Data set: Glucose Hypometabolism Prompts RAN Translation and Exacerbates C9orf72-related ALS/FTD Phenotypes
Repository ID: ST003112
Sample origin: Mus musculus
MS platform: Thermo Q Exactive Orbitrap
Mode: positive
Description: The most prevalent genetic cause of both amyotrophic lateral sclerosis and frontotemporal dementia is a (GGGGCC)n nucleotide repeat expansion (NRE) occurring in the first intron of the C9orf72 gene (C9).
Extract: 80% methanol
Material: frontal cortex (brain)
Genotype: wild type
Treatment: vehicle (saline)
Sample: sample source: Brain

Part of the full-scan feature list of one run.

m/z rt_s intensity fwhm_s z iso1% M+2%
709.442 118 3.7e5 15 2 70 -
731.455 118 3.1e5 16 2 71 -
753.468 118 2.8e5 13 2 73 -
522.999 118 2.3e5 16 3 69 -
508.324 118 2.2e5 13 3 86 -
797.494 118 1.9e5 12 2 73 -
841.520 118 1.2e5 13 2 80 -
758.218 118 4.0e4 20 1 76 -
655.077 118 3.2e4 7 - - -
665.416 119 3.7e5 17 2 67 -
621.390 119 3.3e5 17 2 67 -
599.378 119 2.8e5 17 2 62 -
493.648 119 2.3e5 13 3 75 -
577.365 119 2.1e5 16 2 60 -
478.973 119 2.0e5 16 3 63 -
464.298 119 1.7e5 16 3 79 -
366.283 119 1.5e5 14 1 20 -
449.622 119 8.5e4 13 3 66 -
345.223 119 5.0e4 12 - - -
354.283 119 3.7e4 25 - - -
75.044 119 3.5e4 11 - - -
641.070 119 3.0e4 9 - - -
500.377 119 2.7e4 9 - - -
821.012 119 2.6e4 7 - - -
206.991 119 2.2e4 41 - - -
442.335 121 2.5e5 16 1 25 -
304.174 121 1.5e5 18 - - -
555.351 121 1.5e5 17 2 52 -
181.122 121 9.3e4 18 - - -
149.096 121 8.0e4 13 - - -
511.326 121 7.2e4 17 2 52 -
259.189 121 5.2e4 20 - - -
253.178 121 3.9e4 16 - - -
622.895 121 3.0e4 8 - - -
368.262 121 2.2e4 7 - - -
87.044 122 7.3e4 16 - - -
245.174 122 6.3e4 14 - - -
131.085 122 4.7e4 11 - - -
83.063 122 4.7e4 12 - - -
101.059 122 4.3e4 18 - - -
294.226 122 3.1e4 13 - - -
352.231 122 3.0e4 11 - - -
258.205 122 2.8e4 9 - - -
316.320 123 2.4e5 18 1 24 -
310.221 123 1.5e5 13 - - -
313.197 123 1.3e5 13 - - -
293.194 123 1.1e5 12 - - -
340.268 123 1.1e5 14 - - -
289.236 123 1.1e5 16 - - -
343.186 123 1.1e5 13 - - -
533.338 123 1.0e5 16 2 60 -
288.275 123 9.4e4 16 - - -
230.174 123 9.2e4 16 - - -
622.394 123 9.1e4 17 - - -
232.153 123 8.3e4 10 - - -
145.122 123 7.2e4 14 - - -
123.080 123 6.6e4 20 - - -
155.106 123 5.5e4 28 - - -
387.191 123 5.3e4 14 - - -
331.299 123 5.3e4 20 - - -
215.127 123 5.0e4 8 - - -
310.257 123 4.9e4 12 - - -
258.169 123 4.7e4 13 - - -
240.231 123 4.6e4 63 - - -
467.299 123 3.7e4 13 - - -
288.310 123 3.3e4 17 - - -
293.231 123 3.3e4 12 - - -
300.215 123 3.0e4 11 - - -
367.267 125 2.3e5 14 1 19 -
218.138 125 2.1e5 9 - - -
389.249 125 1.5e5 12 1 22 -
324.237 125 1.3e5 12 - - -
201.111 125 1.0e5 10 - - -
316.211 125 5.6e4 14 - - -
315.176 125 5.4e4 12 - - -
292.174 125 5.3e4 12 - - -
157.122 125 5.3e4 14 - - -
489.312 125 5.2e4 17 - - -
255.157 125 4.8e4 10 - - -
272.184 125 4.3e4 20 - - -
274.163 125 4.2e4 5 - - -
404.218 125 4.2e4 12 - - -
296.205 125 3.9e4 12 - - -
118.065 125 3.2e4 25 - - -
235.189 125 3.1e4 7 - - -
279.215 125 2.8e4 9 - - -
137.096 125 2.4e4 14 - - -
143.106 125 2.4e4 15 - - -
287.182 125 2.3e4 5 - - -
282.226 126 1.7e5 12 - - -
265.200 126 1.6e5 12 - - -
322.184 126 1.1e5 12 - - -
235.153 126 9.0e4 13 - - -
247.153 126 4.8e4 14 - - -
72.071 126 3.5e4 14 - - -
300.179 126 3.0e4 8 - - -
137.059 126 2.9e4 7 - - -
322.221 126 2.7e4 10 - - -
271.114 127 1.9e5 9 - - -
208.190 127 1.2e5 13 - - -
